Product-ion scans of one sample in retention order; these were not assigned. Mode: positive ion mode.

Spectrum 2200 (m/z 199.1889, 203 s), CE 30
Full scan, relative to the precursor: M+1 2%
(74.097 11)
(199.189 999)

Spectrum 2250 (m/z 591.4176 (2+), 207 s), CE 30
(147.847 9)
(147.861 5)
(591.418 999)

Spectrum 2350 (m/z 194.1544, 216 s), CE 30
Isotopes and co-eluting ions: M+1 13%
(98.060 13)
(104.071 43)
(129.073 19)
(135.044 35)
(194.154 999)

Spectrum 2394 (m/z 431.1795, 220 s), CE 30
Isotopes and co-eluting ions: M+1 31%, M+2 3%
(184.074 20)
(415.147 11)
(416.156 15)
(431.179 999)

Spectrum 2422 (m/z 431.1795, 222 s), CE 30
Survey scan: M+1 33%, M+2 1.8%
(184.074 40)
(415.150 11)
(416.156 16)
(431.179 999)

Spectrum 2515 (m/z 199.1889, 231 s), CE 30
(74.097 13)
(100.076 7)
(199.189 999)

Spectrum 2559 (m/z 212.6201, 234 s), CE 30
(75.268 798)
(79.332 776)
(125.243 914)
(141.000 907)
(158.832 944)
(177.640 999)

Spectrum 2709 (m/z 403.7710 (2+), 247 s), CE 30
(79.054 62)
(81.070 82)
(91.054 29)
(93.070 97)
(95.086 72)
(105.070 29)
(107.086 57)
(109.101 39)
(119.086 26)
(121.102 65)
(133.101 34)
(135.117 38)
(142.027 27)
(166.136 35)
(179.143 99)
(203.154 73)
(247.206 66)
(261.222 184)
(304.264 37)
(331.264 153)
(333.261 999)
(333.763 288)
(349.275 317)
(350.278 48)
(387.289 31)
(405.300 186)
(406.304 29)
(665.513 28)

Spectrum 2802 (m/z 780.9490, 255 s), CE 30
(86.097 116)
(125.000 63)
(184.074 999)

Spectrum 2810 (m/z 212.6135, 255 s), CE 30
(141.000 999)
(206.047 534)

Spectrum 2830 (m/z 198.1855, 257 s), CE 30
(198.186 999)

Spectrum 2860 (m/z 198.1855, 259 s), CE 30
(83.086 5)
(198.186 999)

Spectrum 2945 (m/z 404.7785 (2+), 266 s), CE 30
(81.070 125)
(83.086 28)
(93.070 34)
(95.086 100)
(107.086 32)
(109.101 47)
(119.086 24)
(121.101 24)
(123.117 30)
(142.026 28)
(166.135 39)
(175.149 24)
(179.143 106)
(203.154 60)
(247.206 57)
(261.222 159)
(263.237 26)
(303.268 25)
(306.279 37)
(331.263 173)
(332.266 23)
(334.269 999)
(334.770 249)
(349.274 294)
(350.278 35)
(387.288 28)
(406.304 30)
(667.528 24)

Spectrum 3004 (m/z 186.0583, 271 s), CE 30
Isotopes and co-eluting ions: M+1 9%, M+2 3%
(93.057 12)
(106.065 59)
(168.048 23)
(186.058 999)

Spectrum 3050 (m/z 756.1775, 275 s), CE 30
(86.097 94)
(125.000 47)
(184.074 999)

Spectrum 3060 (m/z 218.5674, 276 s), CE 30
(95.049 553)
(105.045 306)
(110.910 38)
(141.001 999)

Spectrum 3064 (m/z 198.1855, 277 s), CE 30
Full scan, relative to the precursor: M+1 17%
(83.086 8)
(198.185 999)

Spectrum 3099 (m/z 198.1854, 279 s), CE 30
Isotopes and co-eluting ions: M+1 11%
(83.086 9)
(198.186 999)

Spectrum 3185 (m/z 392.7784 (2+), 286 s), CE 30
(71.086 103)
(81.070 49)
(83.086 34)
(85.101 62)
(95.086 76)
(109.101 41)
(142.027 25)
(149.024 138)
(150.027 71)
(166.135 53)
(167.034 23)
(179.143 100)
(203.154 46)
(239.237 34)
(247.206 61)
(261.222 161)
(282.280 40)
(322.269 999)
(322.770 205)
(331.263 145)
(349.275 260)
(350.278 26)
(387.291 23)
(405.300 176)
(643.532 28)

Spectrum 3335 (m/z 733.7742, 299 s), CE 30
(86.096 77)
(184.074 999)
(185.077 141)
(219.188 33)

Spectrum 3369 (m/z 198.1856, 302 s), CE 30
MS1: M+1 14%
(83.086 8)
(97.101 6)
(198.186 999)

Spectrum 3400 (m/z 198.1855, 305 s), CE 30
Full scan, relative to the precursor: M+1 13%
(83.086 7)
(97.101 7)
(198.186 999)

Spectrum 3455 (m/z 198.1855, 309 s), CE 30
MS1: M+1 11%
(83.086 7)
(198.186 999)

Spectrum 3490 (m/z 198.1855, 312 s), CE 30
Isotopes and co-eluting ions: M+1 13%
(83.085 8)
(97.101 5)
(198.186 999)

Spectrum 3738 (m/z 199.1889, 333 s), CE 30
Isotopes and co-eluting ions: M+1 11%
(74.097 19)
(199.189 999)

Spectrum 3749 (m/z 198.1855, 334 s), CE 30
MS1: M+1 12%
(83.086 8)
(97.101 6)
(198.186 999)

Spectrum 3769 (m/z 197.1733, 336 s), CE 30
(179.107 13)
(197.173 999)

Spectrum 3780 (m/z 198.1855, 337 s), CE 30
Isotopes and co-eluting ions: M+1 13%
(83.086 9)
(97.101 6)
(198.186 999)

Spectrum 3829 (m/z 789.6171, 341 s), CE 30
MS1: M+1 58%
(86.097 6)
(184.074 44)
(185.077 12)
(186.079 10)
(789.618 999)

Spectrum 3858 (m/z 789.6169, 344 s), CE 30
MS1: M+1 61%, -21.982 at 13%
(167.980 8)
(184.074 7)
(789.619 999)

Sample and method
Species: Arabidopsis thaliana
Acquired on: Thermo Q Exactive HF hybrid Orbitrap
Material: plant tissue
Method: lipidomics, CSH C18, positive mode
Data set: Arabidopsis Nit1 knockout metabolomics
